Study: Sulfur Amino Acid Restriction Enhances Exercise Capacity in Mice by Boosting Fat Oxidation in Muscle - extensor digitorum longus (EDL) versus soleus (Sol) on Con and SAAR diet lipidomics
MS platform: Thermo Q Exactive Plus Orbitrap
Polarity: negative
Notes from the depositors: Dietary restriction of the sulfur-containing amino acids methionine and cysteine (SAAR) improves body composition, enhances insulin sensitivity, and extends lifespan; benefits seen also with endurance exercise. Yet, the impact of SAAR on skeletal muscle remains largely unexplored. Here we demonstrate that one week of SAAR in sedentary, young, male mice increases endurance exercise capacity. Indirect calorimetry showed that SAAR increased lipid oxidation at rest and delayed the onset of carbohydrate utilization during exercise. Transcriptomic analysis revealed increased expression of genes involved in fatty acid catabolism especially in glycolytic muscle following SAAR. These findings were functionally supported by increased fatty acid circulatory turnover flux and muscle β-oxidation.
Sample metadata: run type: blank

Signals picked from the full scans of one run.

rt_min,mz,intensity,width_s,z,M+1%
10.82,325.275,1.9e4,7,-,-
10.82,463.234,1.9e4,17,-,-
10.82,550.159,1.8e4,29,-,-
10.82,565.484,1.5e4,9,-,-
10.84,393.278,3.8e4,9,-,-
10.84,520.140,2.9e4,9,-,-
10.84,290.030,2.8e4,40,-,-
10.84,719.345,2.6e4,114,-,-
10.84,235.134,1.9e4,44,-,-
10.84,701.607,1.8e4,16,-,-
10.84,226.824,1.7e4,33,-,-
10.87,518.143,2.9e4,6,-,-
10.87,567.297,2.3e4,40,-,-
10.87,383.168,1.9e4,11,-,-
10.89,490.147,5.3e4,14,-,-
10.89,411.348,5.2e4,13,-,-
10.89,697.462,3.9e4,6,-,-
10.89,340.211,3.8e4,9,-,-
10.89,758.942,3.6e4,10,1,61
10.89,481.426,3.5e4,23,-,-
10.89,355.322,3.2e4,27,-,-
10.89,763.274,2.7e4,27,-,-
10.89,343.213,2.6e4,19,-,-
10.89,401.302,2.6e4,34,-,-
10.89,245.984,2.6e4,47,-,-
10.89,477.198,2.6e4,10,-,-
10.91,429.195,6.2e4,10,-,-
10.91,484.214,5.7e4,7,-,-
10.91,583.246,5.5e4,11,-,-
10.91,488.151,4.5e4,10,-,-
10.91,760.295,4.3e4,33,1,58
10.91,393.268,4.0e4,9,-,-
10.91,395.195,3.7e4,7,-,-
10.91,414.079,3.6e4,9,-,-
10.91,323.221,3.1e4,7,-,-
10.91,267.124,2.9e4,17,-,-
10.91,479.356,2.9e4,27,-,-
10.91,537.452,2.7e4,16,-,-
10.91,423.222,2.6e4,10,-,-
10.91,362.982,2.5e4,94,-,-
10.91,336.899,2.5e4,70,-,-
10.91,355.176,1.4e4,14,-,-
10.94,431.194,6.0e4,10,-,-
10.94,315.189,5.0e4,9,-,-
10.94,474.286,3.3e4,19,-,-
10.94,794.631,3.1e4,33,-,-
10.94,311.150,3.1e4,174,-,-
10.94,286.000,3.0e4,33,-,-
10.94,295.155,2.8e4,20,-,-
10.94,243.087,2.7e4,106,-,-
10.94,257.176,2.7e4,110,-,-
10.94,357.156,2.5e4,74,-,-
10.94,684.598,2.4e4,52,-,-
10.94,327.218,2.3e4,36,-,-
10.94,488.244,2.1e4,6,-,-
10.94,255.624,1.8e4,6,-,-
10.96,451.416,5.4e4,13,-,-
10.96,289.032,3.9e4,23,-,-
10.96,439.379,3.2e4,21,-,-
10.96,269.103,2.2e4,16,-,-
10.96,215.010,1.9e4,11,-,-
10.98,476.338,2.9e4,107,-,-
10.98,253.145,2.7e4,61,-,-
10.98,737.642,2.6e4,13,-,-
10.98,701.334,2.3e4,104,-,-
10.98,387.203,2.0e4,36,-,-
10.98,385.187,1.7e4,14,-,-
11.01,305.249,3.9e4,29,-,-
11.01,355.856,2.4e4,100,-,-
11.01,267.196,2.2e4,54,-,-
11.01,349.242,2.1e4,21,-,-
11.01,327.191,1.9e4,46,-,-
11.01,585.399,1.8e4,13,-,-
11.01,454.018,1.7e4,10,-,-
11.01,381.231,1.7e4,11,-,-
11.01,301.826,1.6e4,10,-,-
11.03,553.484,6.2e4,14,1,45
11.03,535.343,4.0e4,7,-,-
11.03,379.083,2.5e4,53,-,-
11.03,538.318,2.4e4,7,-,-
11.03,770.664,2.3e4,7,-,-
11.03,681.981,1.7e4,13,-,-
11.06,523.473,4.3e4,16,-,-
11.06,248.080,2.2e4,11,-,-
11.06,292.992,1.6e4,13,-,-
11.06,275.150,1.4e4,10,-,-
11.08,527.293,5.8e4,11,1,40
11.08,761.592,3.6e4,11,-,-
11.08,548.162,3.0e4,52,-,-
11.08,451.843,2.1e4,60,-,-
11.08,299.114,1.8e4,16,-,-
11.08,343.827,1.5e4,13,-,-
11.10,567.500,4.3e4,13,-,-
11.10,539.468,3.1e4,29,-,-
11.10,412.162,2.0e4,27,-,-
11.10,238.870,1.7e4,59,-,-
11.10,220.873,1.6e4,20,-,-
11.10,586.469,1.4e4,10,-,-
11.10,395.353,1.4e4,14,-,-
11.10,764.279,1.3e4,10,-,-
